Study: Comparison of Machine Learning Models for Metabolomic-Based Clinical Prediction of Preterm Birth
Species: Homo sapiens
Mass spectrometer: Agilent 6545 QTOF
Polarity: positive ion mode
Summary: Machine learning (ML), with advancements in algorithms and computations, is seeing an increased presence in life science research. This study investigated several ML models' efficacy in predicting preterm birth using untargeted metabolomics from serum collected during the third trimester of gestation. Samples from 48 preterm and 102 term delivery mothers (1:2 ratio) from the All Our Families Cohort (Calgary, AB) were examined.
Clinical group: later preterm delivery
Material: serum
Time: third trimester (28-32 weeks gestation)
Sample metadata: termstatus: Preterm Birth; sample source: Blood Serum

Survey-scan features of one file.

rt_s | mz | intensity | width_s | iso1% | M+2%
550 | 335.160 | 3.3e3 | 3 | 18 | -
550 | 432.268 | 2.0e3 | 11 | 47 | -
550 | 518.323 | 1.6e3 | 5 | - | -
550 | 445.198 | 6.0e2 | 10 | - | -
550 | 540.304 | 5.8e2 | 4 | - | -
550 | 278.638 | 5.5e2 | 3 | - | -
551 | 615.381 | 4.6e2 | 10 | - | -
552 | 365.171 | 7.0e2 | 5 | - | -
552 | 495.190 | 2.2e3 | 4 | 29 | -
552 | 512.217 | 1.8e3 | 3 | 20 | -
552 | 470.367 | 7.3e2 | 9 | - | -
552 | 540.247 | 5.7e2 | 5 | - | -
552 | 564.305 | 4.8e2 | 5 | - | -
552 | 324.141 | 4.6e2 | 4 | - | -
552 | 353.229 | 4.4e2 | 4 | - | -
552 | 497.271 | 1.3e3 | 4 | 23 | -
552 | 239.164 | 5.1e2 | 5 | - | -
552 | 722.464 | 4.7e2 | 7 | - | -
553 | 542.322 | 1.4e3 | 4 | 28 | -
553 | 505.207 | 1.2e3 | 5 | - | -
553 | 511.224 | 1.2e3 | 5 | - | -
553 | 955.496 | 3.3e3 | 2 | 43 | -
553 | 499.197 | 2.7e3 | 4 | 23 | -
553 | 552.238 | 1.3e3 | 4 | 30 | -
553 | 476.325 | 1.1e3 | 9 | - | -
553 | 949.479 | 1.0e3 | 3 | 47 | -
553 | 583.343 | 7.8e2 | 3 | - | -
553 | 409.257 | 7.4e2 | 3 | - | -
553 | 584.341 | 5.6e2 | 3 | - | -
553 | 986.424 | 5.3e2 | 2 | 90 | -
553 | 881.463 | 1.1e3 | 2 | 42 | -
553 | 797.521 | 7.8e2 | 10 | - | -
554 | 415.210 | 8.7e2 | 4 | - | -
554 | 319.187 | 5.5e2 | 10 | - | -
554 | 356.279 | 4.7e2 | 4 | - | -
554 | 407.777 | 5.9e2 | 14 | 55 | -
555 | 351.213 | 5.2e2 | 4 | - | -
555 | 410.256 | 1.9e3 | 14 | 40 | -
555 | 434.273 | 1.1e3 | 3 | - | -
555 | 278.175 | 4.4e2 | 3 | - | -
